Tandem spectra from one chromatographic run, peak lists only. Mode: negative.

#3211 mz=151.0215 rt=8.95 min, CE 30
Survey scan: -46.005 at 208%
```
* (105.0158,100)
* (104.0196,14)
* (130.9924,12)
* (136.0156,4)
* (106.9562,3)
```

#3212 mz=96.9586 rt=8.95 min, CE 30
```
* (96.9584,100)
* (78.9574,61)
* (79.9556,4)
```

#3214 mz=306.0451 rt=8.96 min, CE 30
```
* (175.0191,100)
* (174.0240,88)
* (288.0334,66)
* (287.0391,28)
* (289.0323,23)
* (262.0384,20)
* (131.0122,17)
* (130.0166,13)
* (173.0269,12)
* (244.0292,11)
* (220.9830,11)
* (306.0430,6)
* (245.0230,6)
* (154.9915,6)
```

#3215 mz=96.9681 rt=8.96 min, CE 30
```
* (78.9574,100)
* (79.9556,6)
* (70.1122,5)
```

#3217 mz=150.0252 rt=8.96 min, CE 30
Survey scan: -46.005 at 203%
```
* (105.0158,100)
* (104.0194,76)
* (130.9924,22)
* (72.9431,8)
* (107.0486,6)
* (58.9931,6)
* (122.9501,6)
* (111.0862,5)
* (118.0847,5)
```

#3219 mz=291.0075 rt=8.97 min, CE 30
```
* (186.9970,100)
* (207.0043,41)
* (130.0168,20)
* (166.9910,17)
* (131.0123,15)
* (230.9882,8)
* (227.0112,8)
* (244.0292,7)
* (210.9818,7)
* (145.0284,6)
* (218.0310,6)
* (129.0198,5)
* (188.0003,5)
* (182.9879,4)
```

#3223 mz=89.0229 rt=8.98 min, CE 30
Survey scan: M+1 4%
```
* (89.0232,100)
* (71.0128,3)
* (80.2562,2)
* (80.0670,2)
```

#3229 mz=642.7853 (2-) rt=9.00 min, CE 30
```
* (128.0344,100)
* (129.0657,57)
* (546.7338,54)
* (569.2566,34)
* (568.7407,26)
* (482.2095,26)
* (547.2302,20)
* (440.2145,19)
* (146.0443,17)
* (476.2299,16)
* (96.0073,15)
* (433.6986,15)
* (348.6452,15)
* (498.2263,11)
```

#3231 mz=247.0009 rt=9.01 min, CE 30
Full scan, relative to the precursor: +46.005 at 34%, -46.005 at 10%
```
* (176.9972,100)
* (112.9848,38)
* (218.0308,35)
* (217.0329,26)
* (115.0192,25)
* (94.9938,24)
* (202.0174,18)
* (68.9942,14)
* (130.0152,12)
* (201.0213,12)
* (92.9947,12)
* (226.9950,11)
* (174.0243,11)
* (246.9993,11)
```

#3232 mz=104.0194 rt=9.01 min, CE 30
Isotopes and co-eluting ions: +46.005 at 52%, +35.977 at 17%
```
* (71.3844,100)
* (79.5341,81)
* (90.4275,78)
* (86.8660,77)
* (93.9685,69)
* (54.3527,68)
* (55.6948,66)
```

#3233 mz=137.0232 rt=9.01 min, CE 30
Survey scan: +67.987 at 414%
```
* (93.0331,100)
* (70.6279,51)
* (137.0232,38)
* (126.6064,17)
```

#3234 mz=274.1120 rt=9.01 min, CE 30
```
* (196.1328,100)
* (130.0153,41)
* (240.1247,19)
* (129.0198,19)
* (144.0314,17)
* (231.0515,11)
* (131.0123,10)
* (143.0348,9)
* (197.1370,7)
* (190.9940,7)
* (145.0284,6)
* (72.9419,6)
* (169.0074,5)
* (213.0755,5)
```

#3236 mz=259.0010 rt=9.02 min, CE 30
```
* (129.0198,100)
* (130.0165,85)
* (174.9971,77)
* (154.9915,49)
* (216.0380,28)
* (217.0359,18)
* (128.0234,17)
* (146.9373,16)
* (195.0043,16)
* (242.0348,15)
* (131.0123,11)
* (218.9899,9)
* (102.9472,9)
* (198.9823,8)
```

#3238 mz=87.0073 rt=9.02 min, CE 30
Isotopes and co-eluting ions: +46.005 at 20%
```
* (87.0075,100)
* (72.9449,34)
* (61.9686,32)
* (85.0921,31)
```

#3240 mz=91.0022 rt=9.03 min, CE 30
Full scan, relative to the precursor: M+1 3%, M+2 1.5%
```
* (69.7925,100)
* (72.5131,95)
* (81.1661,78)
```

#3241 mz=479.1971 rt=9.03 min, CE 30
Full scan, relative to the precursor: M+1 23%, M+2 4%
```
* (171.0768,100)
* (283.1763,96)
* (401.2228,90)
* (229.1353,37)
* (127.0861,25)
* (255.1139,14)
* (402.2234,13)
* (145.0964,10)
* (128.0701,8)
* (230.1381,8)
* (202.9819,7)
* (139.8268,6)
* (66.8900,6)
```

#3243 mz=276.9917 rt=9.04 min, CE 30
```
* (192.9896,100)
* (131.0122,59)
* (145.0282,28)
* (130.0166,19)
* (233.0435,12)
* (232.0472,10)
* (144.0314,8)
* (212.9959,6)
* (258.0453,4)
* (146.0108,3)
* (259.0390,3)
* (193.9906,3)
* (216.9904,3)
* (80.9640,2)
```

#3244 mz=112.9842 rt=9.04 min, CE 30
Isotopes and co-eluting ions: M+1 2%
```
* (68.9942,100)
* (112.9835,5)
```

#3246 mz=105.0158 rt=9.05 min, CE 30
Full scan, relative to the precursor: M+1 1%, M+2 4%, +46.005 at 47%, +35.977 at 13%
```
* (72.0636,100)
* (83.5050,94)
* (55.1905,87)
* (58.9841,85)
```

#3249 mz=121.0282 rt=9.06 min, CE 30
```
* (121.0282,100)
* (70.7225,24)
* (102.4182,7)
* (53.7934,6)
* (113.3628,6)
```

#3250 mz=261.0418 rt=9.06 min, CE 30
```
* (130.0166,100)
* (131.0122,59)
* (129.0198,26)
* (218.0309,25)
* (217.0355,16)
* (261.0435,11)
* (243.0303,9)
* (244.0289,8)
* (219.0270,3)
* (216.0381,3)
* (220.9829,2)
* (187.0967,2)
* (70.0938,2)
```

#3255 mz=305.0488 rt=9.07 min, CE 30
```
* (174.0240,100)
* (175.0192,52)
* (287.0387,51)
* (288.0325,44)
* (173.0271,31)
* (181.0077,18)
* (130.0163,15)
* (220.9830,12)
* (262.0386,12)
* (201.0131,12)
* (261.0436,10)
* (286.0412,9)
* (154.9915,9)
* (244.0292,7)
```

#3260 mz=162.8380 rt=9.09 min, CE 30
```
* (162.8380,100)
* (118.9917,14)
* (142.9910,5)
* (92.9947,4)
```

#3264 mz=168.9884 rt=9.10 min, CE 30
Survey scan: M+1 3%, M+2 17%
```
* (168.9887,100)
* (128.9948,10)
* (149.0013,10)
* (125.0587,8)
* (61.9029,7)
* (82.9419,6)
* (72.9390,6)
```

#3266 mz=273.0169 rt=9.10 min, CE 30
```
* (169.0075,100)
* (232.9857,29)
* (189.0141,28)
* (208.9846,20)
* (143.0348,16)
* (129.0198,15)
* (92.9947,14)
* (192.9899,12)
* (213.0755,11)
* (144.0314,11)
* (149.0013,10)
* (170.9857,10)
* (204.9908,10)
```

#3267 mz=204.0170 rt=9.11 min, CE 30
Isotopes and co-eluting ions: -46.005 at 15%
```
* (158.0108,100)
* (159.0083,94)
* (130.0167,21)
* (131.0123,20)
* (157.0153,12)
* (164.9958,5)
* (174.0242,5)
* (129.0201,3)
* (175.0193,3)
```

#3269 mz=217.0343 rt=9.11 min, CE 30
```
* (217.0329,100)
* (155.1069,8)
* (87.0048,6)
* (86.0085,5)
* (171.1023,4)
* (200.0194,3)
* (152.9959,3)
* (197.0031,2)
* (172.0274,2)
* (199.0969,2)
* (112.9848,2)
* (131.0123,2)
* (59.0124,1)
* (176.9948,1)
```

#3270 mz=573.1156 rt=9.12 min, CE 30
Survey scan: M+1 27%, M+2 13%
```
* (229.1347,100)
* (74.0053,95)
* (224.1032,79)
* (151.9833,73)
* (86.0229,70)
* (342.1486,42)
* (112.0026,41)
* (298.1549,35)
* (376.1352,24)
* (180.1132,24)
* (259.0548,23)
* (70.9312,16)
* (145.9907,14)
* (64.9510,13)
```

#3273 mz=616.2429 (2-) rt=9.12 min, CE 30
```
* (357.1456,100)
* (145.0599,44)
* (693.2441,24)
* (663.2461,21)
* (260.1306,19)
* (240.0612,14)
* (358.1465,13)
* (839.3214,12)
* (98.0229,12)
* (452.1826,11)
* (96.0073,10)
* (127.0507,10)
* (97.7235,9)
* (386.1348,8)
```

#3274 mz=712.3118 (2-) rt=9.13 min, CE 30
```
* (660.2886,100)
* (645.2944,67)
* (660.7897,53)
* (675.7985,51)
* (727.3457,48)
* (675.2988,37)
* (104.0336,37)
* (629.7830,35)
* (651.2908,34)
* (666.2855,34)
* (629.2885,32)
* (682.8011,26)
* (319.1391,26)
* (651.7798,24)
```

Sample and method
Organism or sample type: Homo sapiens
Instrument: Agilent 6545 QTOF
Preparation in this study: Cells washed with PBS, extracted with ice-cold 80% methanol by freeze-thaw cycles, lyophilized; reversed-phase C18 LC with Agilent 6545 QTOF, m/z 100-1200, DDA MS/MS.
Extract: 80% methanol
Strain: MDA-MB-231
Material: breast cancer cells
Genotype: KDM2B knockdown (shKDM2B)
This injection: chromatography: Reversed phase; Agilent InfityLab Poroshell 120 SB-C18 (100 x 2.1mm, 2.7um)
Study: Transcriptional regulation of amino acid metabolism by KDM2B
